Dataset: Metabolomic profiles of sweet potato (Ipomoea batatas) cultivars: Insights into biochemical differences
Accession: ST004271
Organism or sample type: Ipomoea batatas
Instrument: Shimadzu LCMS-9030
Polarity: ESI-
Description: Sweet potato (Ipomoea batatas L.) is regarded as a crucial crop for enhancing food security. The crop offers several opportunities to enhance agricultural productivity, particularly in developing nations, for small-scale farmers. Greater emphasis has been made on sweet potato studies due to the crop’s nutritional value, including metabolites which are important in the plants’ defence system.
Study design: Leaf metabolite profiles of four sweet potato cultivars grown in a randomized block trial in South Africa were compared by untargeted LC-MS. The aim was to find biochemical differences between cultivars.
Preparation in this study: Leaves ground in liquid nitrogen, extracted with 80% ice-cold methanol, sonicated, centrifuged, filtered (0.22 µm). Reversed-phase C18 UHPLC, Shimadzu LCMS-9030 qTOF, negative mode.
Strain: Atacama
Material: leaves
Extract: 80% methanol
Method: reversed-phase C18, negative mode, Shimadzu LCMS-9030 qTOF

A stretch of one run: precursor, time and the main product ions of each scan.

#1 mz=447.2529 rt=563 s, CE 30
279.2338 999

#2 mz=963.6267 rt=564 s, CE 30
655.3864 999

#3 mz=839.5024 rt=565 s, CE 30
225.0088 19
839.5007 999

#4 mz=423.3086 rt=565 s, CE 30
309.3171 963
355.3227 999

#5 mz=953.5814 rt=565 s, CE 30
953.5849 999

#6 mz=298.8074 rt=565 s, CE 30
126.9047 999

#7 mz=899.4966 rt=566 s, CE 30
831.5069 999

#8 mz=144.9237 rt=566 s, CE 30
100.9329 999

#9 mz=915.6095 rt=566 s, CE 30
359.8008 424
915.6134 999

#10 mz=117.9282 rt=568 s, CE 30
100.9268 999

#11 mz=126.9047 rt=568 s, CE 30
126.9046 999

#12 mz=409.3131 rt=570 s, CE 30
409.3120 999

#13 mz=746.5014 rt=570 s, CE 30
530.4650 360
710.5250 999

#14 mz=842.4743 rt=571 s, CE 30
100.9346 305
130.9441 999

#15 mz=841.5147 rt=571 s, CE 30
352.1065 45
841.5118 999

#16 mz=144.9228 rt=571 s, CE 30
100.9332 999

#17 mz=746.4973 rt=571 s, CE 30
530.4580 253
710.5208 999

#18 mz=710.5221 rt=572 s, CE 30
700.9501 999

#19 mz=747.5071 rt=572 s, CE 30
531.4639 799
711.5262 999

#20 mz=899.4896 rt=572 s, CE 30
391.2261 196
831.5048 999

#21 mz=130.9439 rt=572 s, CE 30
100.9330 999

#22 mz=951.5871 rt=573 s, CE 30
397.1336 247
787.4183 192
951.5851 999

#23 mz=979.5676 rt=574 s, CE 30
197.5673 232
275.2032 999
397.1368 651

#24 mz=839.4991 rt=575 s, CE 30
839.4990 999

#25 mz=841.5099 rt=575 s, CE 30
841.5135 999

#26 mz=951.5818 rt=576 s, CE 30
831.5086 999
849.2787 767

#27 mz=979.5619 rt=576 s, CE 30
275.2011 999
277.2201 956

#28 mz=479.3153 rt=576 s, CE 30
311.2963 999

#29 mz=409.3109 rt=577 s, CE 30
335.2382 65
409.3126 999

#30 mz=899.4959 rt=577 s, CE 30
831.5062 999
